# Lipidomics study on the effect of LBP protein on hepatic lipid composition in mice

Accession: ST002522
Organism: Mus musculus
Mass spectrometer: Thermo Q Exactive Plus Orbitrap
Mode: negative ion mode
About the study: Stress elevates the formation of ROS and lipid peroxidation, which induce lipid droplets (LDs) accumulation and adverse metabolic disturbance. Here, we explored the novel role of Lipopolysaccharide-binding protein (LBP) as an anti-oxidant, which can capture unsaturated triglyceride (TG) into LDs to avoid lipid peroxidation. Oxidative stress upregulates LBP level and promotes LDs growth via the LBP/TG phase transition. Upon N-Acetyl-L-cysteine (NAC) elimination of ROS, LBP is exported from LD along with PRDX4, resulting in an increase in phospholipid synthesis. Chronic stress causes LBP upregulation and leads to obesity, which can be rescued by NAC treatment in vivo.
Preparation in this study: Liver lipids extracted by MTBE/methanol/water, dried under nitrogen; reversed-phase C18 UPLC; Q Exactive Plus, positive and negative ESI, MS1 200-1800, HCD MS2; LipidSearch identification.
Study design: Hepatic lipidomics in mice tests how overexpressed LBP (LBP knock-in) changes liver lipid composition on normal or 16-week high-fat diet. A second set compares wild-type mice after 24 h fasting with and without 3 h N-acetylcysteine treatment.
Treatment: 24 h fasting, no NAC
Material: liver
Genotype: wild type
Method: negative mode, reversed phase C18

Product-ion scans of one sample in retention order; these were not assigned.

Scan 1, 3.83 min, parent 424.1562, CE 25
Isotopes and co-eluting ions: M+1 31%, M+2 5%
379.159   10000;
115.920   8325;
99.925   8110;
144.923   3438;
116.928   1913;
118.899   1373;
226.852   834;
100.933   676;
301.220   622;
393.138   542;
388.171   458;
143.932   353

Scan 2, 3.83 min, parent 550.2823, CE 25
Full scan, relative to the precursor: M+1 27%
465.304   10000;
550.282   8628;
466.310   843;
301.221   495;
96.959   429;
465.381   226

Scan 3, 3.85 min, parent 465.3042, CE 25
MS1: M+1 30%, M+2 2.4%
465.304   10000;
96.959   519

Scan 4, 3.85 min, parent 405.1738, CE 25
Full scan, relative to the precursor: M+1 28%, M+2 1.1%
405.174   10000;
99.925   3308;
116.927   2849;
115.920   1691;
401.142   792;
387.166   536;
294.056   337;
226.921   233;
100.932   227;
361.184   198;
100.925   196;
301.221   189;
127.955   105;
268.041   99;
189.932   94;
141.988   88

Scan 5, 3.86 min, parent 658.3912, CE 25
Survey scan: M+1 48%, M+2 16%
379.158   10000;
116.927   1118;
99.925   709;
115.919   393;
393.135   278;
375.127   224

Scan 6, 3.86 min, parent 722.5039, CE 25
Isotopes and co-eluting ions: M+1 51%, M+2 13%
722.504   10000;
227.974   143;
301.221   142;
614.674   90;
403.788   88;
441.835   83;
144.910   76

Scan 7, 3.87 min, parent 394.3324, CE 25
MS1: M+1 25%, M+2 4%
394.332   10000;
130.086   4614;
350.343   319;
301.221   239;
99.925   138;
190.929   106

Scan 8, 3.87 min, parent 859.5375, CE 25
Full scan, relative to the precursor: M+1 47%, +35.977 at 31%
859.536   10000;
277.181   2871;
551.336   2649;
641.368   2123;
607.394   1345;
205.159   1047;
221.118   1024;
301.219   770;
333.170   712;
259.171   486;
653.377   469;
423.207   466;
389.231   390;
599.359   360;
144.907   344;
301.306   341;
392.697   329;
93.889   276

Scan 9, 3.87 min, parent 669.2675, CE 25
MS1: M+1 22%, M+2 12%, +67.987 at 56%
465.304   10000;
533.291   3225;
389.172   436;
255.233   425;
362.157   355;
363.161   335;
301.226   277;
508.107   264;
157.077   254;
240.974   252;
296.802   226

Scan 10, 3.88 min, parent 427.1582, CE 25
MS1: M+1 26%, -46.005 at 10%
115.920   10000;
99.925   9395;
427.159   6851;
116.927   4001;
409.146   1223;
255.232   1027;
100.933   992;
301.218   948;
239.000   927;
423.127   901;
253.019   510;
76.101   460;
110.946   447

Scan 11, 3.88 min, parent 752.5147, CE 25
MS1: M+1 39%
752.514   10000;
480.308   498;
301.202   370;
479.404   324;
526.436   303;
301.237   292;
142.866   256;
81.114   234

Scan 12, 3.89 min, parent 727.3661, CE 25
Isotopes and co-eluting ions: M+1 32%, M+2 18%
115.920   10000;
158.974   7822;
465.308   1124;
301.234   1033;
100.933   965;
96.915   771;
489.842   706

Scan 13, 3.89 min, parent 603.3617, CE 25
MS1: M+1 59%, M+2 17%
277.122   10000;
467.306   9883;
301.201   4893;
301.237   4375;
535.294   3699;
554.306   2421;
312.883   2285

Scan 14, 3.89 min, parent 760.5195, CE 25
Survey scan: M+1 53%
760.518   10000;
610.623   360;
521.663   349;
311.281   336

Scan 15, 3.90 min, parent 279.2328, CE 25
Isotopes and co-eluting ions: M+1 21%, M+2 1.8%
279.233   10000;
279.306   85;
279.161   75

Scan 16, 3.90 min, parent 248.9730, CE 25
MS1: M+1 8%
248.973   10000;
112.985   526;
226.759   59;
154.973   50

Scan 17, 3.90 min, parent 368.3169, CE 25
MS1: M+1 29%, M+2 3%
368.317   10000;
130.086   4187;
99.924   745;
324.326   401;
231.932   166;
164.927   154;
187.940   136

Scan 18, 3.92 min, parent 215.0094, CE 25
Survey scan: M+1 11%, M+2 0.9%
215.009   10000;
215.128   115;
215.058   77;
215.048   73;
214.960   57

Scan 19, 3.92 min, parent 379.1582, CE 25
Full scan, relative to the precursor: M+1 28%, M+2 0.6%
379.158   10000;
116.928   2529;
99.925   1968;
115.920   1093;
174.955   667;
335.168   312;
375.127   306;
367.158   211;
100.932   201;
361.149   192;
317.157   120;
349.148   84;
242.943   70;
229.017   58;
322.089   58

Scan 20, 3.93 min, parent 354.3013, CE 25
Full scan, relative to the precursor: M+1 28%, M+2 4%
354.301   10000;
88.039   3806;
99.925   437;
301.210   165;
116.071   154;
310.315   106

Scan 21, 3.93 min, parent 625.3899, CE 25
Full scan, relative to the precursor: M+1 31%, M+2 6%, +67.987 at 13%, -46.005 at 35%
277.123   10000;
319.265   2939;
443.311   1578;
259.113   1356;
110.942   1309;
451.421   1272;
301.220   1268;
214.155   1097;
84.917   1005;
210.757   1000

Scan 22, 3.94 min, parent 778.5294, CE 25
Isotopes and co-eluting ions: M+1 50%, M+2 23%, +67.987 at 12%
778.530   10000;
301.219   291;
144.918   244;
566.221   228;
137.050   196;
244.995   190;
97.861   189

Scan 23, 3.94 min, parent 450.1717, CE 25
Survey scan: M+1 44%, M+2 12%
115.920   10000;
99.924   9560;
405.176   7965;
253.217   3064;
144.923   2090;
446.835   1904;
141.885   1653

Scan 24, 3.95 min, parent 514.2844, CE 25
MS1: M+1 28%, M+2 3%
514.284   10000;
174.955   1743;
242.943   1281;
234.143   504;
342.114   442

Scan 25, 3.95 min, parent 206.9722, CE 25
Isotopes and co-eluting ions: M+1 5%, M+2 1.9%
162.982   10000;
206.973   5093;
118.992   1536;
163.113   411;
163.076   375;
139.006   346;
121.029   341;
164.895   299;
163.004   204

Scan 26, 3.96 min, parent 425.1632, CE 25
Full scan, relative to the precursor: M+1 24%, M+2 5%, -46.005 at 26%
380.158   10000;
115.920   7227;
99.925   7095;
301.219   4968;
288.936   3962;
100.925   3232;
119.899   2419;
116.919   2227;
116.928   2062;
144.922   1831;
82.981   1768;
339.051   1638

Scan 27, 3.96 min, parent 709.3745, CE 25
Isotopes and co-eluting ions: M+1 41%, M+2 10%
465.303   10000;
406.177   3008;
301.214   2937;
227.887   2910;
397.690   2827;
81.009   2725;
115.129   2607;
110.942   2573;
547.780   2524;
131.854   2299

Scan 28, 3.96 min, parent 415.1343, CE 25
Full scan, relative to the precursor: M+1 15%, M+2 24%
301.244   10000;
278.915   9404;
301.207   8599;
279.233   8179

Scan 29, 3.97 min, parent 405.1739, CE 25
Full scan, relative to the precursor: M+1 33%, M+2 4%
405.174   10000;
99.925   4470;
115.920   2805;
116.928   2700;
387.164   773;
401.144   511;
100.932   458;
252.009   244;
361.183   220;
100.925   209;
233.999   206;
229.018   184;
212.986   175;
142.943   141;
242.996   129;
253.018   122;
127.956   119;
168.057   114;
225.992   112;
223.914   106;
345.360   102

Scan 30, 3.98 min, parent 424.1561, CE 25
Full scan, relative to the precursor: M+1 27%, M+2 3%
379.158   10000;
115.920   8511;
99.925   8052;
144.922   3606;
118.899   2008;
116.927   1941;
301.224   1311;
100.933   978;
388.177   442;
268.010   421;
198.889   398

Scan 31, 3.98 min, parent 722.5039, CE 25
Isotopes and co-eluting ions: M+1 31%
722.504   10000;
301.227   80;
266.810   75;
653.341   73;
448.326   70

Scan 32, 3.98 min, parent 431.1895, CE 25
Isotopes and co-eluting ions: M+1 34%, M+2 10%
431.190   10000;
99.925   5664;
116.927   3645;
115.920   2515;
427.159   1472;
294.056   644;
281.049   563;
320.073   518;
413.180   480;
100.932   264;
280.041   254;
351.124   215;
271.028   214;
301.235   179;
302.061   171;
301.200   154;
295.029   133;
387.198   131;
254.025   121;
395.170   119;
262.030   116

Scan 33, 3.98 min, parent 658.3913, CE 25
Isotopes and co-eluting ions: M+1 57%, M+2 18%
379.158   10000;
301.234   1069;
116.928   1019;
99.925   826;
115.920   712;
393.137   509;
110.945   395

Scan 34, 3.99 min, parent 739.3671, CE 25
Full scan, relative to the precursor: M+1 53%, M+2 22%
115.920   10000;
158.975   9233;
100.932   590;
733.892   483;
321.293   411

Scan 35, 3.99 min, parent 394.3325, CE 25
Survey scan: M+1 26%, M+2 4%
394.332   10000;
130.086   4241;
350.343   377;
99.924   132;
189.931   91

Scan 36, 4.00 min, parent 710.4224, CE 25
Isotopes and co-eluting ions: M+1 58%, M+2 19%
379.158   10000;
431.189   7305;
99.925   2622;
405.174   2500;
116.928   2192;
115.920   1407;
301.215   635;
427.155   610;
294.054   543;
445.167   441;
144.905   421;
353.323   378;
448.092   368;
120.963   346;
158.975   336;
136.137   332

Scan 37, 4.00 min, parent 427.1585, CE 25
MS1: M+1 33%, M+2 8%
115.920   10000;
99.925   9585;
427.160   6626;
116.927   2844;
301.229   1992;
255.232   1207;
423.126   997;
107.989   974;
239.003   942;
380.850   937;
374.657   906;
164.134   819

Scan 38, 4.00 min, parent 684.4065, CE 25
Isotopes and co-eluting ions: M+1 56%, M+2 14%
379.158   10000;
405.175   8623;
480.307   5010;
116.927   2260;
99.924   2196;
283.264   1802;
230.068   1473;
548.295   1345;
91.037   1130;
491.406   1088;
215.856   881

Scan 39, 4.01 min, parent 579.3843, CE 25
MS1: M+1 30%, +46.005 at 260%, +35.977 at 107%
319.264   10000;
277.123   8193;
130.032   2206;
259.112   1844;
146.081   1830;
301.213   1381;
217.119   1301;
128.071   929;
579.380   817;
378.284   651;
433.679   527;
229.102   488;
257.777   442;
277.089   292

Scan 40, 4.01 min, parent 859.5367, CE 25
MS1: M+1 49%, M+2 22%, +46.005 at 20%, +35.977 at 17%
859.538   10000;
277.180   2979;
551.339   2834;
641.371   2117;
607.404   1268;
389.233   1044;
205.160   971;
221.117   872;
754.250   756;
757.316   695

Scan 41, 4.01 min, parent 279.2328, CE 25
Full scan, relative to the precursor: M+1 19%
279.232   10000;
279.160   123

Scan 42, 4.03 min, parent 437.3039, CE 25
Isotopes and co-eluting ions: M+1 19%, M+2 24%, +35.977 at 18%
164.927   10000;
152.995   8599;
228.955   7622;
174.955   4607;
144.068   4302

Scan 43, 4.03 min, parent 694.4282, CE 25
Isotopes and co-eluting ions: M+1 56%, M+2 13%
694.427   10000;
362.156   3545;
414.185   3320;
395.154   1879;
226.869   1545;
99.925   1169;
112.985   817;
301.237   658;
135.080   584;
388.167   582

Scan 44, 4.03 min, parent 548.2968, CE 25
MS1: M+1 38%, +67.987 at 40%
480.309   10000;
283.264   9307;
301.212   961;
110.933   813;
301.246   693;
548.290   619;
196.036   565;
110.924   489

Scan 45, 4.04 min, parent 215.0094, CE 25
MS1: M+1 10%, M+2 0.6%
215.009   10000;
215.127   111;
215.058   82;
214.960   56;
215.048   55

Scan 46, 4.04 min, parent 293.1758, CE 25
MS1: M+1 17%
236.105   10000;
221.154   7393;
293.178   5029;
220.147   1833;
193.159   664;
249.186   396;
236.077   249

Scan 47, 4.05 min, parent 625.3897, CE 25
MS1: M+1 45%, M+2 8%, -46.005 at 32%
277.123   10000;
301.214   2993;
319.265   2859;
532.981   1558;
435.232   1514;
197.240   1394;
202.025   1332;
286.987   1232;
122.931   1175

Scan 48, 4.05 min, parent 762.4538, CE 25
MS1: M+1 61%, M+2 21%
431.189   10000;
99.925   1860;
116.928   1072;
115.920   977;
427.158   720;
445.170   694;
281.048   367;
413.179   286;
320.070   254;
294.056   240;
280.041   220

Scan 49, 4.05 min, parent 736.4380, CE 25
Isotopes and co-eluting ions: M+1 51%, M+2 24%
405.174   10000;
431.189   9517;
99.925   3989;
116.927   2637;
227.051   2152;
115.920   1821;
301.238   1338;
419.151   1132;
301.204   970;
427.159   683;
110.944   677;
433.191   654;
134.900   620;
234.986   605;
237.759   580

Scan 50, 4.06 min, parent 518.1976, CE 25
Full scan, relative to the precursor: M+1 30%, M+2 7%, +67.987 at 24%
518.198   10000;
115.920   8638;
99.925   8364;
116.928   5234;
461.201   4688;
175.941   4321;
474.209   4148;
315.018   3901;
144.922   3254;
319.897   2771;
505.197   2754;
367.050   2698;
283.032   2664

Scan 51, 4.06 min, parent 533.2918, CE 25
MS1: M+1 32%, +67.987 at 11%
465.304   10000;
533.289   754;
465.227   296;
301.231   273;
96.959   236
